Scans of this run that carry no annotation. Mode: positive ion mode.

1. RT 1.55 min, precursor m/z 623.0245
142.9418;726  166.9165;649  272.9625;739  308.9433;376  310.0169;753  321.1467;610  343.2252;454  359.0433;675  371.8908;999  374.9868;454  382.8259;363  395.8114;739  413.9206;584  415.9532;636  452.9940;519  455.9944;480  472.1932;376  475.9997;506  478.0206;480  479.7388;493  496.6561;765  520.0038;882  532.8006;337  539.0219;402  540.0023;532  596.7360;389

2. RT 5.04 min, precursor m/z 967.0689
184.1025;126  405.7722;128  430.3049;81  450.3162;112  488.3039;239  489.3071;106  499.2914;81  502.0935;90  504.2685;999  504.3676;144  504.7740;119  505.2769;166  505.3726;103  506.2790;122  506.4098;128  506.4635;106  507.2601;103  511.3423;95  522.3549;155  528.2227;185  563.2259;106  604.2134;106  736.9164;115  737.4020;140  737.9395;90  738.4141;112  745.9031;85  772.1945;115  774.0847;101  776.1877;95  874.8028;117  905.2349;106  907.2755;74  922.0205;133  922.1063;103  923.0035;101

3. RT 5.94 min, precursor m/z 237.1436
77.0333;102  95.0844;97  99.9881;123  108.9129;104  115.0399;84  125.0343;66  135.8709;62  136.9212;93  139.0521;51  140.0454;124  153.0536;70  154.0657;95  166.0655;84  167.0708;86  168.0684;104  169.1713;59  175.1253;90  176.1053;71  178.0521;68  179.0585;311  180.0683;88  181.0834;88  191.0663;62  192.0739;104  193.0744;580  193.1022;79  194.0838;999  194.1339;135  195.0710;117  195.0820;110  195.0886;88  197.0697;101  216.0340;82  222.0768;77  225.0638;84  226.0693;132

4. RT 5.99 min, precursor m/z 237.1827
105.0726;102  110.9595;35  124.9497;83  126.0453;55  128.0484;31  136.9294;61  139.9159;50  144.9762;49  146.0576;45  150.0630;44  153.0657;91  154.0658;42  154.0831;32  163.9888;67  165.0520;45  167.0704;97  168.0870;64  170.0539;65  172.8231;74  179.0582;60  180.0643;64  191.1018;84  192.0701;177  193.0752;844  194.0823;999  194.1194;76  194.7851;35  195.0906;137  195.1515;87  195.9048;29  196.0912;74  207.0514;62  219.0800;43  222.0776;76  226.0744;229  226.1085;68

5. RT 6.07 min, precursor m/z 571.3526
90.9757;39  172.0376;32  188.0694;30  191.0498;31  191.0717;41  238.1798;44  264.9467;29  270.1815;31  285.0644;35  285.9443;36  286.1802;999  286.2293;31  287.1823;471  288.1890;145  298.2211;41  309.1635;33  311.1800;29  325.1273;31  327.9254;31  330.8511;29  343.1000;35  344.7737;45  360.9895;35  368.9680;31  394.9261;34  397.9657;41  409.1302;33  417.1297;45  419.2028;50  444.9286;29  453.1295;32  455.1543;32  474.9444;32  496.1690;31  505.6895;40  515.0208;39

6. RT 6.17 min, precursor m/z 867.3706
148.9086;15  216.9318;13  268.2571;11  291.1916;10  293.1418;12  308.0914;11  350.9054;10  367.7585;14  433.0674;11  437.1960;43  442.4122;13  451.0922;11  452.1863;15  453.1064;13  453.1673;999  453.2667;17  453.4541;14  454.1721;292  454.9579;10  455.1712;113  455.9561;10  456.1709;13  457.1707;10  476.0799;12  605.5685;18  611.1955;10  624.4067;13  637.1167;12  653.2866;10  664.0218;10  693.0942;11  766.0471;11  766.3993;11

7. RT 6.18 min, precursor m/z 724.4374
135.0772;62  242.1783;38  244.0689;68  273.7776;47  303.9846;42  309.1325;52  309.2159;37  311.1659;48  312.1941;48  313.3141;52  323.9706;36  396.6859;58  404.9073;39  410.1922;40  425.4691;56  427.9203;38  432.0339;40  437.1940;999  437.2573;46  437.8126;51  437.9789;55  438.2001;184  440.1859;38  453.1605;114  454.1729;38  455.2136;39  474.9399;39  475.1826;44  489.1422;38  499.1710;51  506.1096;37  515.1379;54  525.1521;46  567.1476;39  576.1059;38  579.5557;42

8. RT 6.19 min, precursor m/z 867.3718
267.1840;12  289.7452;15  347.3253;12  379.7714;13  414.7705;12  420.1151;18  437.1962;112  438.0916;16  439.2060;23  441.2008;16  448.7482;13  451.7640;14  453.0971;15  453.1685;999  453.2726;29  453.6743;13  453.8408;15  454.0907;13  454.1715;307  455.1683;109  455.3188;16  456.1775;22  457.1709;20  457.2325;12  471.9775;14  488.2621;15  494.9922;13  498.1060;18  514.0155;13  523.8914;15  528.9766;15  529.1504;13  541.1611;14  574.1042;12  590.0785;15  735.1010;15

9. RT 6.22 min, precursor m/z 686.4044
80.9947;31  113.0889;37  119.0826;63  137.0948;31  142.9515;27  147.1144;29  172.0742;35  174.1902;37  189.0959;27  202.8969;30  205.1655;27  207.1205;26  225.0430;30  269.8191;29  270.1854;633  270.2405;33  271.0547;36  271.1136;28  271.1899;219  271.2708;28  271.7287;27  272.2000;999  273.2032;210  274.2083;80  279.2715;31  363.2253;30  391.9811;41  437.1104;30  437.1938;106  438.1963;72  456.2706;33  477.1392;34  539.1562;37  683.1097;28  683.3284;43  684.3244;48

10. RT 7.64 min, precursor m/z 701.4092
113.0593;61  141.0446;67  147.0710;58  151.0291;58  153.1299;84  157.0435;61  171.1316;63  184.0720;248  185.0748;71  189.0713;59  189.1014;77  211.1325;112  213.0817;71  265.1461;67  267.1808;64  284.8700;68  293.2102;62  301.2187;62  315.1058;178  316.1028;78  316.1652;61  333.2367;64  349.0687;59  381.1984;59  391.1394;75  400.2494;64  401.2800;64  409.2945;113  427.2303;62  503.2432;106  503.3236;62  532.2753;85  555.3516;152  556.3566;100  599.4979;68  701.4063;999

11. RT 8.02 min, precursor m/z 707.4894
97.1266;126  115.0228;119  124.9987;117  135.0911;151  149.1295;126  184.0721;999  225.1860;113  233.1126;155  249.2450;151  269.2739;142  291.1917;113  291.2375;126  303.1639;128  307.2372;117  335.2148;224  335.2618;130  336.2202;113  341.2285;155  345.2057;140  347.2504;237  348.2637;113  349.2296;113  350.2696;193  350.2950;151  351.1811;119  351.2636;113  358.1513;124  359.2167;145  381.2621;783  381.3029;124  382.2628;224  392.3121;157  509.2090;119  563.2915;121  572.7568;128  707.4949;270

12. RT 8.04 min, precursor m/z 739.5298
84.9087;108  92.8625;93  107.0846;108  111.0434;83  151.0900;85  179.0586;85  189.0547;92  211.1302;122  229.0533;100  233.1121;152  247.1404;92  257.1234;85  261.0717;87  280.1920;92  305.2300;113  319.2259;123  363.2210;85  365.2620;93  378.2605;92  381.2625;999  381.3376;87  382.2622;424  404.2475;88  413.1847;85  413.2635;85  415.1588;93  421.1665;88  425.2781;88  426.2196;103  426.2524;92  438.2867;88  443.3156;90  455.1668;98  539.0956;88  577.5236;87  736.5184;100

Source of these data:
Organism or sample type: Pseudomonas aeruginosa
Instrument: maXis
Run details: treatment: bicarbonate; strain: PAO1
Data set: Bicarbonate and Pseudomonas 3D
Accession: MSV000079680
